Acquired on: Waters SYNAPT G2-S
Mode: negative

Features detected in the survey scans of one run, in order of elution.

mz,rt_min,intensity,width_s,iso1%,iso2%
165.041,10.55,2.3e2,64,-,-
272.064,10.55,1.5e2,32,-,-
142.929,10.62,3.3e2,80,-,-
705.806,10.62,2.7e2,44,-,-
825.805,10.62,2.4e2,61,-,-
686.744,10.62,2.2e2,56,-,-
173.082,10.62,1.9e2,40,-,-
806.783,10.62,1.5e2,20,-,-
560.801,10.68,2.3e2,51,-,-
125.929,10.68,1.8e2,44,-,-
586.801,10.82,3.5e2,16,-,-
183.012,10.82,2.9e2,101,-,-
353.199,10.82,2.2e2,51,-,-
428.960,10.82,1.5e2,28,-,-
542.826,10.90,5.6e2,96,-,-
239.067,10.90,4.8e2,104,-,-
778.743,10.90,3.5e2,20,-,-
841.787,10.90,3.0e2,36,-,-
654.785,10.90,2.8e2,33,-,-
448.826,10.90,2.5e2,31,-,-
662.829,10.96,4.9e2,25,-,-
220.955,10.96,4.2e2,44,-,-
664.825,10.96,3.0e2,69,-,-
407.187,10.96,2.5e2,36,-,-
816.761,10.96,1.8e2,36,-,-
673.864,10.96,1.6e2,33,-,-
602.780,10.96,1.3e2,33,-,-
830.736,11.01,4.7e2,51,-,-
478.843,11.01,4.0e2,20,-,-
141.924,11.01,3.7e2,200,-,-
392.877,11.01,3.0e2,97,-,-
726.719,11.01,2.9e2,81,-,-
630.790,11.01,1.9e2,59,-,-
254.904,11.09,5.6e2,33,-,-
470.898,11.09,3.7e2,28,-,-
841.775,11.09,3.3e2,64,-,-
736.759,11.09,3.1e2,60,-,-
328.809,11.09,2.1e2,84,-,-
266.152,11.09,2.1e2,33,-,-
606.863,11.09,2.0e2,51,-,-
263.962,11.09,1.7e2,44,-,-
167.032,11.09,1.5e2,48,-,-
197.991,11.09,1.4e2,76,-,-
230.899,11.09,1.3e2,36,-,-
271.064,11.15,4.8e2,33,-,-
236.961,11.15,3.6e2,40,-,-
142.996,11.15,3.1e2,148,-,-
780.736,11.15,3.0e2,25,-,-
485.872,11.15,2.1e2,68,-,-
278.970,11.15,1.7e2,23,-,-
159.067,11.15,1.6e2,40,-,-
364.859,11.15,1.5e2,33,-,-
197.068,11.15,1.3e2,43,-,-
348.883,11.23,4.3e2,91,-,-
489.276,11.23,1.9e2,43,-,-
129.930,11.23,1.2e2,36,-,-
696.771,11.29,4.2e2,76,-,-
114.990,11.29,3.1e2,72,-,-
605.871,11.29,3.0e2,28,-,-
318.950,11.29,2.1e2,64,-,-
100.925,11.29,1.7e2,36,-,-
658.734,11.29,1.6e2,31,-,-
154.996,11.29,1.2e2,33,-,-
528.850,11.36,3.6e2,201,-,-
237.945,11.36,3.4e2,33,-,-
684.743,11.36,3.4e2,76,-,-
584.790,11.36,2.2e2,64,-,-
337.203,11.36,2.1e2,28,-,-
518.819,11.36,2.0e2,41,-,-
826.806,11.36,2.0e2,51,-,-
172.958,11.36,1.8e2,81,-,-
789.778,11.36,1.4e2,36,-,-
246.038,11.42,4.1e2,249,-,-
333.924,11.42,2.6e2,112,-,-
197.963,11.42,2.1e2,28,-,-
183.005,11.42,1.8e2,81,-,-
381.231,11.48,9.5e2,33,-,-
502.840,11.48,2.5e2,116,-,-
185.006,11.48,2.3e2,28,-,-
233.974,11.48,2.0e2,41,-,-
766.766,11.48,1.4e2,36,-,-
621.842,11.56,3.2e2,48,-,-
689.829,11.56,3.0e2,87,-,-
686.746,11.56,2.8e2,16,-,-
843.759,11.56,2.0e2,31,-,-
774.785,11.62,3.9e2,112,-,-
179.055,11.62,3.3e2,48,-,-
797.739,11.62,1.8e2,31,-,-
165.041,11.62,1.8e2,53,-,-
327.127,11.62,1.5e2,20,-,-
836.754,11.62,1.5e2,28,-,-
678.801,11.70,6.2e2,124,-,-
830.747,11.70,5.1e2,48,-,-
350.897,11.70,2.3e2,56,-,-
422.828,11.70,2.2e2,44,-,-
265.939,11.70,1.9e2,51,-,-
136.863,11.70,1.1e2,23,-,-
606.864,11.75,2.1e2,48,-,-
602.781,11.75,2.0e2,28,-,-
757.821,11.75,2.0e2,104,-,-
